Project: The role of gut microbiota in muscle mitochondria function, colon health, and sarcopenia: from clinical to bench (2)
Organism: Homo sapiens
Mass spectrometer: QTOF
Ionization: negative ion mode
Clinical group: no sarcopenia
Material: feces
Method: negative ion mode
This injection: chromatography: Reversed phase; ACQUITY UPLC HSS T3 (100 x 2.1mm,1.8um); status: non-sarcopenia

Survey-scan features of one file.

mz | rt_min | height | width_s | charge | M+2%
483.292 | 6.90 | 3.1e2 | 4 | - | -
335.186 | 6.91 | 1.1e3 | 3 | - | -
465.238 | 6.91 | 1.0e3 | 5 | 1 | 45
554.122 | 6.91 | 8.1e2 | 4 | - | -
326.152 | 6.92 | 6.6e2 | 2 | - | -
473.284 | 6.92 | 4.2e2 | 4 | - | -
521.346 | 6.92 | 3.8e2 | 7 | - | -
353.171 | 6.93 | 1.3e3 | 3 | - | -
290.176 | 6.93 | 1.1e3 | 3 | - | -
479.299 | 6.93 | 6.8e2 | 5 | - | -
467.276 | 6.93 | 6.8e2 | 4 | - | -
489.281 | 6.93 | 5.8e2 | 6 | - | -
493.293 | 6.93 | 5.5e2 | 44 | - | -
503.266 | 6.93 | 5.3e2 | 4 | - | -
487.270 | 6.93 | 2.9e2 | 4 | - | -
515.303 | 6.94 | 6.9e2 | 11 | - | -
351.155 | 6.94 | 4.6e2 | 4 | - | -
288.160 | 6.94 | 4.3e2 | 3 | - | -
187.134 | 6.94 | 4.0e2 | 4 | - | -
556.219 | 6.94 | 3.9e2 | 6 | - | -
193.815 | 6.94 | 2.7e2 | 5 | - | -
368.189 | 6.94 | 7.8e2 | 10 | - | -
621.326 | 6.94 | 3.8e2 | 2 | - | -
385.169 | 6.94 | 2.7e2 | 3 | - | -
548.182 | 6.95 | 4.6e2 | 2 | - | -
311.128 | 6.96 | 3.9e2 | 4 | - | -
364.938 | 6.96 | 3.3e2 | 11 | - | -
224.827 | 6.96 | 3.1e2 | 5 | - | -
613.298 | 6.97 | 8.5e2 | 6 | - | -
448.305 | 6.97 | 6.4e2 | 4 | - | -
528.314 | 6.97 | 4.3e2 | 3 | - | -
674.277 | 6.97 | 4.1e2 | 5 | - | -
114.934 | 6.97 | 3.9e2 | 28 | - | -
257.171 | 6.97 | 3.6e2 | 3 | - | -
649.271 | 6.97 | 3.2e2 | 3 | - | -
153.868 | 6.98 | 1.3e3 | 6 | - | -
155.865 | 6.98 | 8.5e2 | 6 | - | -
465.319 | 6.98 | 7.0e2 | 4 | - | -
389.268 | 6.98 | 5.4e2 | 3 | - | -
623.306 | 6.98 | 5.1e2 | 6 | - | -
